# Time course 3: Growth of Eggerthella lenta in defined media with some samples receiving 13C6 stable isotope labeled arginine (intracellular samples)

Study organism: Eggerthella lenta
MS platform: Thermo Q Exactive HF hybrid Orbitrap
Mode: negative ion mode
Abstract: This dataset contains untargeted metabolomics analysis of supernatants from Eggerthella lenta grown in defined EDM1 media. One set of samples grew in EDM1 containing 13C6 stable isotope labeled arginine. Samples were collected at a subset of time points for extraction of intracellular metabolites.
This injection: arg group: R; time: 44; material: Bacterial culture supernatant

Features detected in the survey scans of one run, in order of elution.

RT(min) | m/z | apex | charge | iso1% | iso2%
4.02 | 257.8194 | 1.8e5 | - | - | -
4.02 | 197.8080 | 7.3e4 | - | - | -
4.02 | 195.8110 | 6.6e4 | - | - | -
4.02 | 325.1846 | 3.7e4 | 1 | 21 | -
4.02 | 213.8895 | 3.5e4 | - | - | -
4.02 | 311.1690 | 2.8e4 | - | - | -
4.02 | 249.9223 | 2.2e4 | - | - | -
4.02 | 222.8301 | 2.0e4 | - | - | -
4.02 | 140.0353 | 1.5e4 | - | - | -
4.02 | 231.8651 | 1.4e4 | - | - | -
4.02 | 270.9355 | 1.3e4 | - | - | -
4.02 | 294.1797 | 1.2e4 | - | - | -
4.02 | 214.8962 | 1.2e4 | - | - | -
4.03 | 284.8383 | 2.6e4 | - | - | -
4.03 | 241.9150 | 2.6e4 | - | - | -
4.03 | 172.9470 | 1.5e4 | - | - | -
4.03 | 233.9470 | 1.3e4 | - | - | -
4.04 | 89.0096 | 3.2e4 | - | - | -
4.04 | 89.0405 | 2.8e4 | - | - | -
4.04 | 263.8897 | 2.1e4 | - | - | -
4.04 | 117.9191 | 1.2e4 | - | - | -
4.06 | 100.9337 | 1.6e5 | - | - | -
4.06 | 61.9793 | 4.1e4 | - | - | -
4.06 | 144.9593 | 3.0e4 | - | - | -
4.06 | 125.8732 | 1.6e4 | - | - | -
4.06 | 186.8642 | 1.5e4 | - | - | -
4.06 | 273.9009 | 1.4e4 | - | - | -
4.06 | 339.2004 | 1.4e4 | - | - | -
4.06 | 253.8270 | 1.3e4 | - | - | -
4.06 | 186.9540 | 1.2e4 | - | - | -
4.07 | 85.9997 | 1.6e5 | - | - | -
4.07 | 299.9192 | 8.7e4 | 1 | 20 | -
4.07 | 197.9633 | 5.8e4 | - | - | -
4.07 | 238.8584 | 3.2e4 | - | - | -
4.07 | 267.8745 | 3.0e4 | - | - | -
4.07 | 145.0507 | 2.7e4 | - | - | -
4.07 | 160.0438 | 2.5e4 | - | - | -
4.07 | 175.9813 | 2.2e4 | - | - | -
4.07 | 297.8694 | 2.1e4 | - | - | -
4.07 | 190.9497 | 1.8e4 | - | - | -
4.07 | 258.8192 | 1.8e4 | - | - | -
4.07 | 256.9370 | 1.7e4 | - | - | -
4.07 | 231.9963 | 1.5e4 | - | - | -
4.07 | 225.9642 | 1.5e4 | - | - | -
4.07 | 356.8292 | 1.4e4 | - | - | -
4.07 | 114.0197 | 1.3e4 | - | - | -
4.07 | 137.9052 | 1.3e4 | - | - | -
4.07 | 189.9066 | 1.2e4 | - | - | -
4.08 | 130.0510 | 1.1e5 | - | - | -
4.08 | 90.0278 | 6.1e4 | - | - | -
4.08 | 91.0199 | 5.5e4 | - | - | -
4.08 | 199.8051 | 3.6e4 | - | - | -
4.08 | 221.9030 | 2.9e4 | - | - | -
4.08 | 240.8556 | 1.8e4 | - | - | -
4.08 | 333.8388 | 1.6e4 | - | - | -
4.11 | 90.9872 | 4.8e4 | - | - | -
4.11 | 212.0172 | 2.1e4 | - | - | -
4.11 | 187.8119 | 1.4e4 | - | - | -
4.12 | 91.0062 | 4.3e4 | - | - | -
4.12 | 114.9899 | 1.4e4 | - | - | -
4.13 | 85.9997 | 1.6e5 | - | - | -
4.13 | 165.0226 | 3.8e4 | - | - | -
4.13 | 100.9610 | 2.5e4 | - | - | -
4.13 | 91.0004 | 2.3e4 | - | - | -
4.13 | 187.9101 | 1.8e4 | - | - | -
4.13 | 112.9807 | 1.6e4 | - | - | -
4.13 | 357.8806 | 1.3e4 | - | - | -
4.13 | 305.2157 | 1.2e4 | - | - | -
4.14 | 252.9164 | 2.4e4 | - | - | -
4.14 | 118.0299 | 1.2e4 | - | - | -
4.15 | 277.1845 | 2.6e4 | - | - | -
4.15 | 105.9695 | 1.5e4 | - | - | -
4.15 | 112.9813 | 1.4e4 | - | - | -
4.15 | 251.0595 | 1.3e4 | - | - | -
4.15 | 246.9279 | 1.3e4 | - | - | -
4.17 | 225.8975 | 2.5e4 | - | - | -
4.17 | 301.7695 | 2.1e4 | - | - | -
4.17 | 146.9414 | 2.1e4 | - | - | -
4.17 | 165.0193 | 2.1e4 | - | - | -
4.17 | 291.2003 | 1.8e4 | - | - | -
4.17 | 91.0287 | 1.4e4 | - | - | -
4.17 | 241.9661 | 1.4e4 | - | - | -
4.18 | 330.1943 | 8.0e4 | 1 | 13 | -
4.18 | 299.7721 | 1.7e4 | - | - | -
4.18 | 182.8106 | 1.5e4 | - | - | -
4.18 | 241.7581 | 1.5e4 | - | - | -
4.18 | 214.0811 | 1.3e4 | - | - | -
4.19 | 236.0050 | 1.3e4 | - | - | -
4.21 | 145.0619 | 9.3e4 | - | - | -
4.21 | 102.0561 | 6.5e4 | - | - | -
4.21 | 78.9189 | 5.9e4 | - | - | -
4.21 | 208.0576 | 1.2e4 | - | - | -
4.24 | 254.0156 | 1.7e5 | 1 | 9 | -
4.24 | 178.8153 | 1.7e5 | - | - | -
4.24 | 258.8296 | 1.4e5 | - | - | -
4.24 | 260.8276 | 1.4e5 | - | - | -
4.24 | 176.8174 | 9.6e4 | - | - | -
4.24 | 180.8131 | 8.1e4 | - | - | -
4.24 | 235.8057 | 7.1e4 | - | - | -
4.24 | 80.9169 | 7.0e4 | - | - | -
4.24 | 206.7893 | 6.6e4 | - | - | -
4.24 | 204.7916 | 3.7e4 | - | - | -
4.24 | 222.7649 | 3.6e4 | - | - | -
4.24 | 226.9966 | 3.0e4 | - | - | -
4.24 | 224.7629 | 2.8e4 | - | - | -
4.24 | 208.7866 | 2.7e4 | - | - | -
4.24 | 220.7670 | 2.1e4 | - | - | -
4.24 | 277.7583 | 1.7e4 | - | - | -
4.24 | 173.0092 | 1.4e4 | - | - | -
4.24 | 142.9985 | 1.3e4 | - | - | -
4.24 | 243.8375 | 1.3e4 | - | - | -
4.25 | 89.0257 | 1.7e4 | - | - | -
4.27 | 212.1341 | 1.9e4 | - | - | -
4.27 | 106.0102 | 1.3e4 | - | - | -
4.27 | 112.9910 | 1.2e4 | - | - | -
4.28 | 85.9997 | 1.7e5 | - | - | -
4.28 | 392.1866 | 5.2e4 | 1 | 18 | -
4.28 | 305.0129 | 4.5e4 | - | - | -
4.28 | 214.9392 | 3.0e4 | - | - | -
4.28 | 331.1866 | 2.7e4 | - | - | -
4.28 | 475.1213 | 2.4e4 | - | - | -
4.28 | 241.9700 | 1.5e4 | - | - | -
4.28 | 397.1782 | 1.3e4 | - | - | -
4.28 | 102.9334 | 1.3e4 | - | - | -
4.28 | 228.9938 | 1.2e4 | - | - | -
4.28 | 212.9794 | 1.2e4 | - | - | -
4.28 | 95.0252 | 1.2e4 | - | - | -
4.29 | 354.0318 | 1.5e4 | - | - | -
4.29 | 112.9807 | 1.4e4 | - | - | -
4.29 | 212.0634 | 1.3e4 | - | - | -
4.31 | 146.9051 | 1.9e4 | - | - | -
4.33 | 190.8787 | 1.9e4 | - | - | -
4.33 | 102.9335 | 1.3e4 | - | - | -
4.34 | 91.0192 | 5.3e4 | - | - | -
4.34 | 90.9872 | 3.9e4 | - | - | -
4.34 | 100.9044 | 1.2e4 | - | - | -
4.36 | 236.9298 | 3.6e4 | - | - | -
4.36 | 190.9385 | 1.4e4 | - | - | -
4.38 | 447.1348 | 4.7e4 | 1 | 22 | -
4.38 | 214.8245 | 2.7e4 | - | - | -
4.38 | 212.0206 | 1.7e4 | - | - | -
4.38 | 187.8156 | 1.6e4 | - | - | -
4.38 | 89.0405 | 1.3e4 | - | - | -
4.38 | 184.9149 | 1.2e4 | - | - | -
4.39 | 90.9880 | 5.8e4 | - | - | -
4.39 | 89.0091 | 1.4e4 | - | - | -
4.40 | 112.9911 | 1.4e4 | - | - | -
4.42 | 214.9400 | 3.2e4 | - | - | -
4.42 | 214.8919 | 2.0e4 | - | - | -
4.42 | 241.9711 | 1.9e4 | - | - | -
4.42 | 187.9101 | 1.9e4 | - | - | -
4.42 | 146.9721 | 1.8e4 | - | - | -
4.43 | 90.9869 | 4.1e4 | - | - | -
4.43 | 207.9310 | 3.4e4 | - | - | -
4.43 | 294.8967 | 1.9e4 | - | - | -
4.44 | 241.8324 | 1.7e4 | - | - | -
4.47 | 214.9353 | 2.8e4 | - | - | -
4.48 | 186.8977 | 1.1e5 | - | - | -
4.48 | 103.0037 | 1.1e5 | - | - | -
4.48 | 170.8842 | 1.0e5 | - | - | -
4.48 | 103.9202 | 4.5e4 | - | - | -
4.48 | 214.8219 | 4.0e4 | - | - | -
4.48 | 228.9047 | 3.7e4 | - | - | -
4.48 | 185.8959 | 3.5e4 | - | - | -
4.48 | 124.8911 | 3.0e4 | - | - | -
4.48 | 222.9136 | 2.5e4 | - | - | -
4.48 | 148.9390 | 2.2e4 | - | - | -
4.48 | 190.9178 | 2.1e4 | - | - | -
4.48 | 60.4761 | 1.7e4 | - | - | -
4.48 | 105.9692 | 1.6e4 | - | - | -
4.49 | 213.9168 | 3.8e4 | - | - | -
4.49 | 91.0002 | 2.2e4 | - | - | -
4.49 | 163.9083 | 1.4e4 | - | - | -
4.49 | 219.9187 | 1.4e4 | - | - | -
4.52 | 105.0172 | 1.4e4 | - | - | -
4.54 | 134.0473 | 9.3e4 | - | - | -
4.54 | 149.9132 | 2.1e4 | - | - | -
4.54 | 186.9056 | 1.6e4 | - | - | -
4.55 | 265.8774 | 8.6e4 | - | - | -
4.55 | 135.0106 | 5.7e4 | - | - | -
4.55 | 190.9792 | 2.4e4 | - | - | -
4.55 | 166.8918 | 2.2e4 | - | - | -
4.58 | 192.8905 | 1.2e4 | - | - | -
4.59 | 171.0664 | 1.1e5 | - | - | -
4.59 | 226.9092 | 9.3e4 | - | - | -
4.59 | 61.9971 | 4.6e4 | - | - | -
4.59 | 190.9759 | 3.0e4 | - | - | -
4.59 | 190.8885 | 2.7e4 | - | - | -
4.59 | 212.1307 | 2.3e4 | - | - | -
4.59 | 241.9672 | 2.2e4 | - | - | -
4.59 | 187.9071 | 2.1e4 | - | - | -
4.59 | 127.0764 | 1.2e4 | - | - | -
4.59 | 110.0247 | 1.2e4 | - | - | -
4.60 | 292.8965 | 1.1e5 | - | - | -
4.60 | 315.1751 | 9.9e4 | 1 | 15 | -
4.60 | 91.0201 | 5.2e4 | - | - | -
4.60 | 188.8948 | 4.1e4 | - | - | -
4.60 | 191.9285 | 3.1e4 | - | - | -
4.60 | 113.0083 | 3.0e4 | - | - | -
4.60 | 326.0368 | 2.9e4 | - | - | -
4.60 | 100.9049 | 1.3e4 | - | - | -
4.60 | 231.9954 | 1.3e4 | - | - | -
4.60 | 216.9350 | 1.2e4 | - | - | -
4.62 | 190.9386 | 1.7e4 | - | - | -
4.62 | 146.9414 | 1.7e4 | - | - | -
4.62 | 112.9902 | 1.4e4 | - | - | -
4.62 | 212.0872 | 1.3e4 | - | - | -
4.63 | 130.0509 | 1.0e5 | - | - | -
4.63 | 298.0782 | 3.7e4 | - | - | -
4.63 | 187.8888 | 2.1e4 | - | - | -
4.63 | 184.8898 | 1.9e4 | - | - | -
4.63 | 210.8841 | 1.8e4 | - | - | -
4.63 | 893.5853 | 1.8e4 | 1 | 42 | -
4.63 | 150.9163 | 1.3e4 | - | - | -
4.64 | 235.0824 | 1.0e5 | 1 | 10 | -
4.64 | 244.8971 | 2.9e4 | - | - | -
4.64 | 161.8847 | 2.7e4 | - | - | -
4.64 | 216.8836 | 2.7e4 | - | - | -
4.64 | 178.9161 | 1.8e4 | - | - | -
4.66 | 242.9000 | 4.5e4 | - | - | -
4.66 | 214.9383 | 3.7e4 | - | - | -
4.66 | 214.8253 | 2.4e4 | - | - | -
4.66 | 190.8827 | 1.9e4 | - | - | -
4.66 | 241.8335 | 1.8e4 | - | - | -
4.66 | 190.9390 | 1.6e4 | - | - | -
4.66 | 212.0214 | 1.5e4 | - | - | -
4.66 | 146.9076 | 1.5e4 | - | - | -
4.66 | 215.0744 | 1.2e4 | - | - | -
4.69 | 122.8941 | 8.5e4 | - | - | -
4.69 | 140.9861 | 5.3e4 | - | - | -
4.69 | 146.9715 | 2.3e4 | - | - | -
4.69 | 60.4751 | 2.2e4 | - | - | -
4.69 | 193.9108 | 1.7e4 | - | - | -
4.69 | 137.9052 | 1.6e4 | - | - | -
4.69 | 241.8848 | 1.5e4 | - | - | -
4.69 | 184.9150 | 1.4e4 | - | - | -
4.69 | 260.9164 | 1.3e4 | - | - | -
4.69 | 390.8380 | 1.3e4 | - | - | -
4.70 | 239.9037 | 1.8e5 | - | - | -
4.70 | 240.9023 | 1.4e5 | - | - | -
4.70 | 209.9190 | 3.1e4 | - | - | -
4.70 | 247.8925 | 3.0e4 | - | - | -
4.70 | 182.9194 | 2.8e4 | - | - | -
4.70 | 185.0125 | 2.6e4 | - | - | -
4.70 | 87.9254 | 2.4e4 | - | - | -
4.70 | 241.8297 | 2.1e4 | - | - | -
4.70 | 174.0885 | 1.5e4 | - | - | -
4.70 | 100.9048 | 1.3e4 | - | - | -
4.71 | 334.8639 | 1.9e4 | - | - | -
4.71 | 163.9136 | 1.8e4 | - | - | -
4.73 | 130.0510 | 1.1e5 | - | - | -
4.73 | 183.8981 | 4.0e4 | - | - | -
4.73 | 192.8997 | 1.3e4 | - | - | -
4.74 | 187.8508 | 1.2e4 | - | - | -
4.76 | 146.9413 | 2.3e4 | - | - | -
4.76 | 484.7906 | 1.6e4 | - | - | -
4.78 | 214.8917 | 1.7e4 | - | - | -
4.78 | 219.9300 | 1.7e4 | - | - | -
4.79 | 357.0554 | 2.0e4 | - | - | -
4.79 | 241.9713 | 1.5e4 | - | - | -
4.79 | 100.9048 | 1.2e4 | - | - | -
4.80 | 306.0582 | 1.7e5 | 1 | 9 | -
4.80 | 189.9317 | 1.7e5 | - | - | -
4.80 | 115.9207 | 9.2e4 | - | - | -
4.80 | 243.0624 | 7.4e4 | - | - | -
4.80 | 289.0680 | 6.3e4 | - | - | -
4.80 | 159.8868 | 4.6e4 | - | - | -
4.80 | 279.0392 | 1.5e4 | - | - | -
4.80 | 352.8529 | 1.4e4 | - | - | -
4.80 | 105.9694 | 1.3e4 | - | - | -
4.81 | 118.0510 | 1.3e5 | - | - | -
4.81 | 213.8834 | 6.5e4 | - | - | -
4.81 | 140.9861 | 5.5e4 | - | - | -
4.81 | 307.8562 | 5.4e4 | - | - | -
4.81 | 180.9191 | 5.0e4 | - | - | -
4.81 | 338.8592 | 4.2e4 | - | - | -
4.81 | 135.0313 | 3.2e4 | - | - | -
4.81 | 212.0182 | 2.4e4 | - | - | -
4.81 | 146.9058 | 2.4e4 | - | - | -
4.81 | 263.9199 | 2.0e4 | - | - | -
4.81 | 104.9281 | 1.8e4 | - | - | -
4.81 | 146.9689 | 1.8e4 | - | - | -
4.81 | 211.9147 | 1.5e4 | - | - | -
4.81 | 200.0930 | 1.2e4 | - | - | -
4.82 | 145.9418 | 9.3e4 | - | - | -
4.82 | 190.9388 | 1.9e4 | - | - | -
4.82 | 212.0872 | 1.5e4 | - | - | -
4.84 | 223.9121 | 2.1e4 | - | - | -
4.84 | 101.9520 | 1.8e4 | - | - | -
4.85 | 329.0855 | 9.2e4 | - | - | -
4.85 | 135.0107 | 6.1e4 | - | - | -
4.85 | 147.9420 | 3.6e4 | - | - | -
4.85 | 302.0664 | 1.9e4 | - | - | -
4.85 | 212.1289 | 1.7e4 | - | - | -
4.85 | 193.0701 | 1.3e4 | - | - | -
4.86 | 144.9433 | 1.0e5 | - | - | -
4.86 | 190.8799 | 3.1e4 | - | - | -
4.86 | 205.9234 | 2.0e4 | - | - | -
4.86 | 102.9336 | 1.6e4 | - | - | -
4.87 | 146.9333 | 1.6e4 | - | - | -
4.87 | 149.9369 | 1.3e4 | - | - | -
4.89 | 140.9861 | 5.6e4 | - | - | -
4.89 | 146.9322 | 1.3e4 | - | - | -
4.89 | 189.9045 | 1.3e4 | - | - | -
4.89 | 133.0122 | 1.2e4 | - | - | -
4.89 | 106.0095 | 1.2e4 | - | - | -
4.90 | 275.9061 | 4.4e4 | - | - | -
4.90 | 353.8491 | 3.9e4 | - | - | -
4.90 | 212.0635 | 1.5e4 | - | - | -
4.90 | 358.8467 | 1.4e4 | - | - | -
4.90 | 193.9269 | 1.4e4 | - | - | -
4.90 | 372.8398 | 1.2e4 | - | - | -
4.90 | 198.8902 | 1.2e4 | - | - | -
4.90 | 277.8770 | 1.2e4 | - | - | -
4.92 | 61.9796 | 4.1e4 | - | - | -
4.92 | 214.9404 | 2.9e4 | - | - | -
4.92 | 337.8616 | 2.1e4 | - | - | -
4.92 | 355.8498 | 1.9e4 | - | - | -
4.92 | 146.9073 | 1.8e4 | - | - | -
4.92 | 188.8877 | 1.5e4 | - | - | -
4.92 | 186.1139 | 1.2e4 | - | - | -
4.94 | 61.9975 | 3.9e4 | - | - | -
4.94 | 206.9219 | 2.0e4 | - | - | -
4.95 | 340.8550 | 1.9e4 | - | - | -
4.95 | 241.8312 | 1.3e4 | - | - | -
4.95 | 138.9876 | 1.3e4 | - | - | -
4.96 | 403.8318 | 2.5e4 | - | - | -
4.96 | 100.9049 | 1.3e4 | - | - | -
4.99 | 388.8419 | 3.2e4 | - | - | -
4.99 | 214.8202 | 3.2e4 | - | - | -
4.99 | 229.8744 | 2.7e4 | - | - | -
4.99 | 190.8784 | 2.7e4 | - | - | -
4.99 | 301.1593 | 2.3e4 | - | - | -
4.99 | 214.8923 | 1.7e4 | - | - | -
4.99 | 196.9218 | 1.6e4 | - | - | -
4.99 | 425.8140 | 1.4e4 | - | - | -
4.99 | 114.0197 | 1.4e4 | - | - | -
4.99 | 241.8278 | 1.3e4 | - | - | -
4.99 | 393.8031 | 1.2e4 | - | - | -
5.00 | 103.9202 | 4.0e4 | - | - | -
5.00 | 218.8763 | 2.6e4 | - | - | -
5.00 | 187.9070 | 2.5e4 | - | - | -
5.00 | 146.9417 | 2.0e4 | - | - | -
5.00 | 370.8395 | 1.8e4 | - | - | -
5.00 | 324.8465 | 1.8e4 | - | - | -
5.01 | 125.8991 | 1.5e4 | - | - | -
5.03 | 336.8590 | 1.3e5 | - | - | -
5.04 | 140.9861 | 4.7e4 | - | - | -
5.04 | 173.1045 | 2.6e4 | - | - | -
5.05 | 285.9087 | 3.8e4 | - | - | -
5.05 | 212.1327 | 2.4e4 | - | - | -
5.05 | 189.9060 | 1.7e4 | - | - | -
5.06 | 214.9368 | 3.2e4 | - | - | -
5.06 | 336.0375 | 3.2e4 | - | - | -
5.06 | 187.9094 | 3.1e4 | - | - | -
5.06 | 190.9778 | 2.7e4 | - | - | -
5.06 | 155.8971 | 2.7e4 | - | - | -
5.06 | 146.9720 | 2.3e4 | - | - | -
5.06 | 162.0231 | 2.0e4 | - | - | -
5.06 | 236.9294 | 1.7e4 | - | - | -
5.06 | 205.8399 | 1.4e4 | - | - | -
5.06 | 405.8321 | 1.2e4 | - | - | -
5.06 | 207.8370 | 1.2e4 | - | - | -
5.07 | 124.9840 | 6.5e4 | - | - | -
5.07 | 191.9323 | 6.3e4 | - | - | -
5.07 | 195.8946 | 2.0e4 | - | - | -
5.07 | 233.1045 | 1.4e4 | - | - | -
5.07 | 390.8380 | 1.2e4 | - | - | -
5.09 | 199.8869 | 8.9e4 | - | - | -
5.09 | 131.0543 | 1.9e4 | - | - | -
5.09 | 214.8923 | 1.8e4 | - | - | -
5.09 | 187.8712 | 1.6e4 | - | - | -
5.09 | 207.0512 | 1.6e4 | - | - | -
5.10 | 75.0088 | 3.9e4 | - | - | -
5.10 | 214.8223 | 2.9e4 | - | - | -
5.10 | 190.8803 | 2.6e4 | - | - | -
5.10 | 214.9408 | 2.1e4 | - | - | -
5.10 | 187.8536 | 1.7e4 | - | - | -
5.10 | 255.8957 | 1.6e4 | - | - | -
5.10 | 176.9492 | 1.5e4 | - | - | -
5.10 | 100.9050 | 1.5e4 | - | - | -
5.10 | 248.9340 | 1.3e4 | - | - | -
5.10 | 328.8288 | 1.2e4 | - | - | -
5.11 | 90.9880 | 5.6e4 | - | - | -
5.11 | 187.8134 | 3.2e4 | - | - | -
5.11 | 212.0177 | 2.4e4 | - | - | -
5.11 | 91.0000 | 2.1e4 | - | - | -
5.12 | 153.9000 | 7.3e4 | - | - | -
5.13 | 236.1140 | 2.8e4 | - | - | -
5.13 | 146.9330 | 1.8e4 | - | - | -
5.15 | 87.0088 | 8.3e4 | - | - | -
5.15 | 214.9363 | 2.4e4 | - | - | -
5.15 | 343.8204 | 1.7e4 | - | - | -
5.15 | 187.8511 | 1.7e4 | - | - | -
5.15 | 91.0302 | 1.2e4 | - | - | -
5.19 | 175.9813 | 4.0e4 | - | - | -
5.19 | 137.0244 | 2.1e4 | - | - | -
5.21 | 357.8264 | 1.7e4 | - | - | -
5.22 | 130.0510 | 1.6e5 | - | - | -
5.22 | 111.0200 | 1.4e5 | - | - | -
